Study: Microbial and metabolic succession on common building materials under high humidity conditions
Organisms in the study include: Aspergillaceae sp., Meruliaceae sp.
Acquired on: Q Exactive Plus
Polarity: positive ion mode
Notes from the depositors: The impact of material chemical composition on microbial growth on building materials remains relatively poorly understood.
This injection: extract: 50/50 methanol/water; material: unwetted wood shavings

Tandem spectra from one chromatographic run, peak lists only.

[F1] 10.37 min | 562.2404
#mass | I
107.049 | 4
123.044 | 58
137.060 | 100
138.063 | 16
163.075 | 5
271.096 | 10
272.100 | 8
273.111 | 13

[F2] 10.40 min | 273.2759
#mass | I
123.044 | 21
124.047 | 7
137.060 | 100
138.063 | 90
139.065 | 16
161.059 | 5
162.063 | 9

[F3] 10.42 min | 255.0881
#mass | I
107.049 | 14
124.013 | 8
150.031 | 12
151.039 | 36
197.002 | 13
206.000 | 9
213.146 | 13
214.216 | 100
237.185 | 12

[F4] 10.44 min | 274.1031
#mass | I
123.044 | 31
124.047 | 9
137.060 | 100
138.063 | 84
139.065 | 67
140.067 | 6
161.059 | 5
162.063 | 6
163.064 | 6

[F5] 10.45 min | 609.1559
#mass | I
79.102 | 6
80.075 | 7
107.049 | 30
133.065 | 11
147.044 | 38
203.015 | 27
221.084 | 7
247.042 | 50
257.082 | 8
265.052 | 67
311.000 | 70
329.010 | 100
330.015 | 7
335.072 | 31
347.058 | 8
353.082 | 50
417.042 | 57
426.021 | 7

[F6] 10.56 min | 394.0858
#mass | I
72.929 | 4
75.026 | 6
80.022 | 4
118.032 | 6
126.034 | 6
142.820 | 5
203.015 | 10
247.041 | 27
265.052 | 52
274.263 | 6
285.005 | 9
310.999 | 74
312.003 | 22
329.009 | 100
330.012 | 30
347.020 | 9
353.082 | 31
376.258 | 10

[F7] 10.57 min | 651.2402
#mass | I
178.979 | 6
194.974 | 13
203.015 | 100
204.020 | 6
205.031 | 50
233.025 | 10
237.021 | 14
247.041 | 37
265.051 | 54
323.072 | 8
325.088 | 15
352.086 | 6
353.082 | 75
354.086 | 8

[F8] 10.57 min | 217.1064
#mass | I
55.055 | 3
69.070 | 10
83.049 | 16
89.059 | 3
101.059 | 3
107.049 | 54
111.044 | 26
111.116 | 3
129.055 | 3
133.926 | 3
135.926 | 3
155.070 | 56
165.009 | 3
173.081 | 46
174.085 | 2
183.936 | 2
203.016 | 3
217.105 | 100

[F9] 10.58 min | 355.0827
#mass | I
129.988 | 5
134.160 | 6
161.095 | 53
176.120 | 14
177.091 | 24
197.010 | 10
203.000 | 7
205.015 | 42
207.032 | 10
247.026 | 10
248.157 | 6
249.185 | 55
260.798 | 6
355.082 | 100

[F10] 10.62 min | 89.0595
#mass | I
61.028 | 50
70.065 | 73
72.044 | 100
72.081 | 50

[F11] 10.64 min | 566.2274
#mass | I
60.951 | 5
79.912 | 5
107.049 | 21
204.862 | 6
267.065 | 8
269.081 | 100
295.097 | 35
305.771 | 6
398.708 | 7
543.922 | 6

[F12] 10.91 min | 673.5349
#mass | I
75.026 | 100
93.036 | 7
117.073 | 37
286.219 | 19
304.228 | 10
328.267 | 8

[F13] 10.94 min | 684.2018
#mass | I
73.047 | 100
75.026 | 5
91.057 | 9
149.045 | 59
209.011 | 7
221.084 | 69
223.065 | 6
225.043 | 44
227.022 | 5
239.095 | 19
268.978 | 6
281.051 | 25
285.010 | 32
299.061 | 7
341.017 | 83
342.016 | 7
355.071 | 28
359.027 | 44

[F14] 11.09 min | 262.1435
#mass | I
75.026 | 100
93.037 | 5
113.964 | 15
161.095 | 4
189.003 | 5
234.093 | 7
236.110 | 6
258.152 | 22
259.153 | 5
262.143 | 39

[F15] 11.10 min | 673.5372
#mass | I
75.026 | 100
93.036 | 4
117.073 | 35
286.219 | 22
304.231 | 8
328.266 | 10

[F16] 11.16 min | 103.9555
#mass | I
60.044 | 34
60.081 | 100
71.894 | 25

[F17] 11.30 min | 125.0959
#mass | I
107.086 | 100
125.097 | 95

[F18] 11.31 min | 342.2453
#mass | I
75.026 | 100
93.036 | 7
95.086 | 7
111.061 | 5
117.073 | 21
163.075 | 10
183.173 | 4
301.141 | 34

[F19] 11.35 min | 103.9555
#mass | I
60.044 | 100
64.004 | 41
71.000 | 40
82.062 | 41

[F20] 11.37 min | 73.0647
#mass | I
72.044 | 16
72.081 | 51
73.065 | 100

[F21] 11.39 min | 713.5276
#mass | I
262.253 | 11
368.258 | 100
369.260 | 12

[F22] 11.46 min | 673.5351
#mass | I
75.026 | 100
89.042 | 4
93.037 | 6
117.073 | 36
286.219 | 21
304.229 | 9
328.266 | 9

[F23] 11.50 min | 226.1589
#mass | I
98.961 | 4
99.969 | 20
114.956 | 5
115.964 | 3
117.980 | 8
127.975 | 1
139.987 | 4
140.047 | 1
140.996 | 1
143.959 | 16
155.070 | 2
167.070 | 4
173.958 | 1
181.049 | 2
186.222 | 11
200.840 | 1
226.159 | 100

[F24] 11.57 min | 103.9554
#mass | I
60.081 | 100
95.049 | 48

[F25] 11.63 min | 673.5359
#mass | I
75.026 | 100
93.037 | 6
117.073 | 33
286.219 | 19
304.231 | 10
328.265 | 11

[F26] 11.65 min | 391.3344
#mass | I
71.085 | 4
75.026 | 68
93.037 | 5
117.073 | 18
149.023 | 100
150.026 | 5
286.220 | 29
304.230 | 5
329.953 | 4

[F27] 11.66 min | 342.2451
#mass | I
75.026 | 100
93.036 | 15
95.085 | 5
117.073 | 9
301.141 | 30

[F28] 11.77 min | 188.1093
#mass | I
69.045 | 100
70.048 | 5
75.026 | 42
95.032 | 5
105.954 | 16
106.905 | 9
145.059 | 27
146.060 | 5
147.931 | 15
169.096 | 4
171.075 | 4
188.108 | 17

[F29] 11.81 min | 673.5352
#mass | I
75.026 | 100
93.037 | 7
117.073 | 32
286.219 | 20
304.230 | 10
328.266 | 9

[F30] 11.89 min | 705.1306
#mass | I
75.026 | 100
117.073 | 34
226.180 | 11
286.220 | 16
328.266 | 10

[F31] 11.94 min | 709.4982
#mass | I
75.026 | 100
93.036 | 6
117.073 | 38
286.219 | 61
287.221 | 13
304.230 | 33
305.232 | 7
328.265 | 15
329.271 | 5

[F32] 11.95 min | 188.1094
#mass | I
69.045 | 100
75.026 | 37
77.022 | 5
106.904 | 20
145.059 | 35
147.931 | 10
173.084 | 7
188.109 | 7

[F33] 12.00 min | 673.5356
#mass | I
75.026 | 100
93.036 | 6
117.073 | 33
286.219 | 20
304.230 | 10
328.265 | 8

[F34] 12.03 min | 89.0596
#mass | I
58.961 | 35
63.962 | 36
70.065 | 100
72.044 | 90

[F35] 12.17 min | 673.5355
#mass | I
75.026 | 100
89.042 | 5
93.037 | 7
117.073 | 35
286.220 | 21
304.230 | 12
328.265 | 10

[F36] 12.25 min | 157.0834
#mass | I
54.034 | 2
67.017 | 2
102.092 | 3
157.083 | 100

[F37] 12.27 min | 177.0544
#mass | I
120.081 | 16
149.023 | 100

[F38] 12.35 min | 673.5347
#mass | I
75.026 | 100
93.037 | 7
117.073 | 35
286.219 | 20
304.229 | 12
328.266 | 8

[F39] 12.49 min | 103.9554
#mass | I
60.081 | 100

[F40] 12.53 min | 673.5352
#mass | I
75.026 | 100
93.036 | 8
117.073 | 33
286.219 | 22
304.230 | 11
328.266 | 10

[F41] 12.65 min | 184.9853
#mass | I
69.045 | 14
75.026 | 13
143.063 | 43
167.100 | 100
169.079 | 8

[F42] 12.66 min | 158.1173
#mass | I
157.083 | 48
158.096 | 20
158.117 | 100
158.154 | 18

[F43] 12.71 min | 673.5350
#mass | I
75.026 | 100
93.037 | 6
117.073 | 33
286.219 | 20
304.230 | 9
328.266 | 9

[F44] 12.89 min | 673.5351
#mass | I
75.026 | 100
93.037 | 7
117.073 | 32
286.219 | 20
304.230 | 8
328.265 | 10

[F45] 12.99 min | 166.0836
#mass | I
59.049 | 36
73.065 | 80
111.020 | 15
166.084 | 100

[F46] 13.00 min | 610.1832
#mass | I
73.047 | 100
74.881 | 7
149.045 | 45
149.172 | 7
216.226 | 8
221.084 | 61
239.095 | 16
268.979 | 36
281.052 | 34
285.009 | 65
299.062 | 13
310.352 | 7
355.069 | 83
393.924 | 7

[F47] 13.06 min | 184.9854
#mass | I
69.045 | 12
75.026 | 14
143.063 | 41
167.100 | 100
168.102 | 5
169.079 | 7

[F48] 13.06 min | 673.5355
#mass | I
75.026 | 100
93.037 | 6
117.073 | 30
286.219 | 19
304.229 | 9
328.265 | 9

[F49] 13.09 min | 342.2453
#mass | I
75.026 | 100
117.073 | 16
226.180 | 5
256.209 | 8
301.141 | 31

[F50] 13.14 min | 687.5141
#mass | I
117.073 | 100
149.045 | 28
183.175 | 22
221.084 | 18
226.179 | 54
286.219 | 35
300.198 | 20
304.230 | 23
328.266 | 57
341.019 | 31
342.018 | 26
342.243 | 28
343.015 | 39
344.013 | 17
357.068 | 20
359.026 | 19
360.028 | 19
361.024 | 44

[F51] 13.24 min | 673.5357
#mass | I
75.026 | 100
93.037 | 6
117.073 | 36
286.219 | 23
304.230 | 11
328.265 | 9

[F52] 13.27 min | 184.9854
#mass | I
69.045 | 15
75.026 | 15
143.063 | 39
167.100 | 100
168.102 | 4
169.079 | 9

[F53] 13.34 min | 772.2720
#mass | I
149.045 | 65
167.055 | 8
209.012 | 10
221.084 | 94
222.085 | 8
225.042 | 43
227.021 | 12
239.094 | 20
281.051 | 31
286.219 | 5
295.103 | 15
299.061 | 20
328.266 | 14
360.237 | 100
361.240 | 26

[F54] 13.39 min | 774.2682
#mass | I
73.046 | 14
149.045 | 51
150.045 | 6
151.041 | 7
209.012 | 14
221.084 | 100
222.085 | 31
223.082 | 15
225.042 | 38
226.044 | 16
227.022 | 12
239.095 | 16
240.097 | 5
281.051 | 25
299.061 | 11
360.236 | 6
361.239 | 13
362.236 | 13

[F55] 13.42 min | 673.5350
#mass | I
75.026 | 100
93.036 | 7
117.073 | 34
286.219 | 20
304.228 | 7
328.266 | 9

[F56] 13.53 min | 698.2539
#mass | I
73.047 | 14
149.045 | 52
167.055 | 8
209.011 | 19
221.084 | 100
222.085 | 9
225.043 | 49
227.022 | 14
239.094 | 20
281.051 | 33
295.104 | 12
299.061 | 14

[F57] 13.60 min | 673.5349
#mass | I
75.026 | 100
93.037 | 7
117.073 | 30
286.219 | 20
304.230 | 8
328.266 | 8

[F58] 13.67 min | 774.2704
#mass | I
73.047 | 22
149.044 | 69
150.045 | 11
209.012 | 10
221.084 | 100
222.084 | 34
223.081 | 18
225.042 | 46
226.043 | 11
227.022 | 13
239.095 | 20
240.096 | 12
281.050 | 21
282.051 | 11
299.061 | 11
360.239 | 14
361.241 | 16
362.238 | 15

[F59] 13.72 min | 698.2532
#mass | I
73.047 | 16
149.045 | 49
167.055 | 8
209.011 | 15
221.084 | 100
222.084 | 7
225.043 | 49
227.022 | 18
239.094 | 23
281.050 | 28
295.103 | 10
299.062 | 15

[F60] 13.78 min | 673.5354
#mass | I
75.026 | 100
89.041 | 4
93.037 | 6
117.073 | 32
286.219 | 22
304.230 | 10
328.266 | 9
